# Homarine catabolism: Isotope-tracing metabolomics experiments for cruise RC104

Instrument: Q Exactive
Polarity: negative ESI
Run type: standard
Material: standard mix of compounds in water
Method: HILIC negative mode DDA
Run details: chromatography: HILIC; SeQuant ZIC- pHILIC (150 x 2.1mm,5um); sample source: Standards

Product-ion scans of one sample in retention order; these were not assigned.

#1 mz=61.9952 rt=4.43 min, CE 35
60.992, 1
61.987, 100
61.995, 40

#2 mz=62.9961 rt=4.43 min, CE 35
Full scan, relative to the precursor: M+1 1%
62.996, 100

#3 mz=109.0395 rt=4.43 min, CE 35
79.956, 100
80.964, 4

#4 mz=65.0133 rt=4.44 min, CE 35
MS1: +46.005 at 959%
50.835, 1
53.962, 1
65.013, 100

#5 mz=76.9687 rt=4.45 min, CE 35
59.966, 3
59.984, 2
76.969, 100

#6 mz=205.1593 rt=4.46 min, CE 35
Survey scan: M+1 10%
56.995, 1
166.054, 2
189.128, 1
205.159, 100

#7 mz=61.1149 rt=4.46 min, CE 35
60.992, 100

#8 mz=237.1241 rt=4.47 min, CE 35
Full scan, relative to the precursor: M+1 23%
61.987, 1
73.940, 1
131.040, 1
137.071, 1
150.128, 1
179.107, 1
193.134, 6
237.124, 100

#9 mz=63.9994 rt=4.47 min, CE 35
60.968, 3
60.992, 4
63.999, 100

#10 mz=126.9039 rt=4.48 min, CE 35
126.904, 100

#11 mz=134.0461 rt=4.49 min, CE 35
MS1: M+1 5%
92.024, 5
107.035, 21
134.046, 100

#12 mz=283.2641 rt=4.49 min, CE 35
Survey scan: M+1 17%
283.264, 100

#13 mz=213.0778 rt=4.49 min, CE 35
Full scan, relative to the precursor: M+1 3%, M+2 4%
63.961, 9
64.969, 20
65.969, 2
92.049, 3
93.053, 3
136.043, 3
137.046, 2
141.001, 4
142.004, 5
146.097, 1
147.100, 7
148.112, 1
149.116, 12
156.012, 2
157.015, 2
213.078, 100

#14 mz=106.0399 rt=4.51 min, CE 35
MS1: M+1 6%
59.995, 1
64.018, 11
65.013, 14
79.029, 1
106.040, 100

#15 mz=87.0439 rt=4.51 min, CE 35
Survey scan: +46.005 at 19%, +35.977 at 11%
74.010, 3
74.054, 2
74.067, 2
75.979, 2
87.044, 100

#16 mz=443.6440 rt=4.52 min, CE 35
73.904, 10
126.904, 12
156.853, 10
166.017, 31
220.042, 10
308.155, 9
316.739, 100
327.042, 11
411.188, 9

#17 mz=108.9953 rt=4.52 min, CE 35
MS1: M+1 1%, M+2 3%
67.029, 3
79.956, 77
80.964, 3
108.995, 100

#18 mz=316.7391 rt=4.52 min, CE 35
126.904, 11
316.739, 100

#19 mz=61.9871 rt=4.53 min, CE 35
61.987, 100
61.995, 25

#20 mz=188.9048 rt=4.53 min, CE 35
56.995, 100
59.984, 24
74.006, 16
74.053, 12
74.108, 14
111.892, 13
126.904, 33
127.896, 12
140.064, 12
147.067, 20
149.986, 21
150.990, 59
167.170, 13

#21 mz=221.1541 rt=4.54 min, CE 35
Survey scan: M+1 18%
65.094, 1
71.049, 1
77.056, 1
121.028, 1
152.974, 1
164.084, 1
178.197, 1
205.123, 1
207.139, 1
210.110, 1
216.251, 1
221.154, 100

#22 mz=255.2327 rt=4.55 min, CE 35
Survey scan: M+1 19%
108.995, 1
255.233, 100

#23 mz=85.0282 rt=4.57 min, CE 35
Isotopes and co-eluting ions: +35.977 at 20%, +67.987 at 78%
56.976, 5
62.081, 5
70.023, 6
77.934, 5
85.028, 100

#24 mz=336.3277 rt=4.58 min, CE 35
58.029, 5
77.007, 2
84.011, 2
89.934, 2
90.951, 2
90.966, 1
187.999, 3
214.126, 2
274.882, 2
318.889, 3
336.328, 100

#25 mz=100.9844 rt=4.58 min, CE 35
52.900, 19
55.905, 19
56.995, 100
60.992, 50
74.993, 24
77.091, 18
84.950, 33

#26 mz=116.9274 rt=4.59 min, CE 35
60.948, 1
73.028, 4
73.950, 1
90.009, 1
99.925, 20
116.927, 100

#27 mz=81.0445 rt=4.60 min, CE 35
64.018, 5
65.013, 19
81.045, 100

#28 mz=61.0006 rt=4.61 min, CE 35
60.992, 100

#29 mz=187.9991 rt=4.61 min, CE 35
79.956, 6
102.055, 11
106.980, 4
149.986, 92
187.999, 100

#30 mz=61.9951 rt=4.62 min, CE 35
61.987, 100
61.995, 21

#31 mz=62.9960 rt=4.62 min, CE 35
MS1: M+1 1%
60.992, 1
62.996, 100

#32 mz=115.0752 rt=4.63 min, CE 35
70.901, 3
71.013, 11
71.049, 9
73.040, 5
73.894, 4
74.993, 4
97.930, 5
104.044, 3
115.075, 100

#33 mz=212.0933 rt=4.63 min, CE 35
63.961, 44
64.969, 100
92.049, 30
93.033, 4
134.027, 4
136.043, 21
141.001, 42
146.097, 36
148.112, 61
156.012, 19

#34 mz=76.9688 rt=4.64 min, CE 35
59.966, 3
59.984, 1
76.969, 100

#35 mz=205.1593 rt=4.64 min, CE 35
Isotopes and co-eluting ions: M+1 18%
56.995, 1
166.054, 2
189.128, 1
205.159, 100

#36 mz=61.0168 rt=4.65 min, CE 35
60.992, 100

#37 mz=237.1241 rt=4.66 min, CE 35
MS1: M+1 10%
61.987, 1
70.891, 1
70.959, 1
74.109, 1
80.960, 1
97.080, 1
108.983, 1
129.115, 1
137.071, 1
150.128, 1
173.166, 1
179.107, 1
193.134, 7
222.217, 1
222.230, 1
237.124, 100

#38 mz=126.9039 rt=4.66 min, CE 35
126.904, 100

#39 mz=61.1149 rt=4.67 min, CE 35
60.992, 100

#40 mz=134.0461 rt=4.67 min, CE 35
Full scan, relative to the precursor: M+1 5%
92.024, 4
107.035, 20
134.046, 100

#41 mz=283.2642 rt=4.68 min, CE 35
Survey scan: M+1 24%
283.264, 100

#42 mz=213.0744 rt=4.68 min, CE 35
63.961, 10
64.969, 21
65.968, 2
66.965, 1
92.049, 3
93.053, 3
136.043, 3
137.046, 2
141.001, 4
142.004, 5
146.097, 1
147.100, 8
148.112, 1
149.116, 12
156.012, 2
157.015, 2
213.078, 100

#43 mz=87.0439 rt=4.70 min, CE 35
64.037, 2
74.097, 3
83.096, 2
84.958, 2
87.044, 100

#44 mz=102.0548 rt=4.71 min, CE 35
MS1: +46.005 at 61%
53.017, 3
61.987, 11
71.981, 3
73.028, 64
73.921, 4
74.076, 5
102.055, 100

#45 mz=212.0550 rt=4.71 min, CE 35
63.961, 46
64.969, 100
92.049, 30
93.033, 3
134.027, 3
136.043, 23
141.001, 40
146.097, 36
148.112, 57
156.012, 15

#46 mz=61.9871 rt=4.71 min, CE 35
61.987, 100
61.995, 21

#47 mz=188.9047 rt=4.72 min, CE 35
56.995, 90
59.984, 14
66.021, 11
71.063, 12
117.029, 14
126.904, 25
147.067, 15
149.986, 40
150.989, 100
159.124, 13

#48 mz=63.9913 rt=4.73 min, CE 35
62.996, 1
63.961, 2
63.991, 100
63.999, 23

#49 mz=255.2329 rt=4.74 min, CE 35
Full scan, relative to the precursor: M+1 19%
255.089, 2
255.233, 100

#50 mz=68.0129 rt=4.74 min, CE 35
50.002, 36
52.292, 2
52.640, 2
53.703, 1
60.389, 2
62.029, 2
65.997, 2
68.013, 100

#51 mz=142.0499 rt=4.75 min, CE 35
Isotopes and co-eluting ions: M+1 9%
73.934, 6
73.936, 5
111.857, 5
122.831, 5
126.904, 7
142.050, 100

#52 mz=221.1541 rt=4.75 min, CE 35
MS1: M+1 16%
94.059, 1
127.075, 1
142.881, 1
164.084, 1
207.138, 1
221.154, 100

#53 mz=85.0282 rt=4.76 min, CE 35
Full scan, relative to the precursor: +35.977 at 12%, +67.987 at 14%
50.980, 4
73.959, 4
85.028, 100

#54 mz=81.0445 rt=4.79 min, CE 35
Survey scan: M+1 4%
64.018, 4
65.013, 18
81.045, 100

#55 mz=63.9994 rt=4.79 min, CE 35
63.961, 3
63.991, 100
63.999, 28

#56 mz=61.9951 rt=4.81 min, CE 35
61.987, 100
61.995, 25

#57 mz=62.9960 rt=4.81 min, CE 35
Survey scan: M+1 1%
60.992, 1
62.996, 100

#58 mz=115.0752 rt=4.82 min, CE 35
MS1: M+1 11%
71.013, 8
71.049, 8
73.040, 7
115.075, 100

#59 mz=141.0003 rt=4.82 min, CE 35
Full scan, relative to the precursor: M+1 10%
63.961, 76
64.952, 10
74.993, 100
93.033, 18
110.102, 9
141.001, 48

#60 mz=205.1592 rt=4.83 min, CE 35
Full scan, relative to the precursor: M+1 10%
56.995, 1
166.054, 2
189.128, 1
205.159, 100
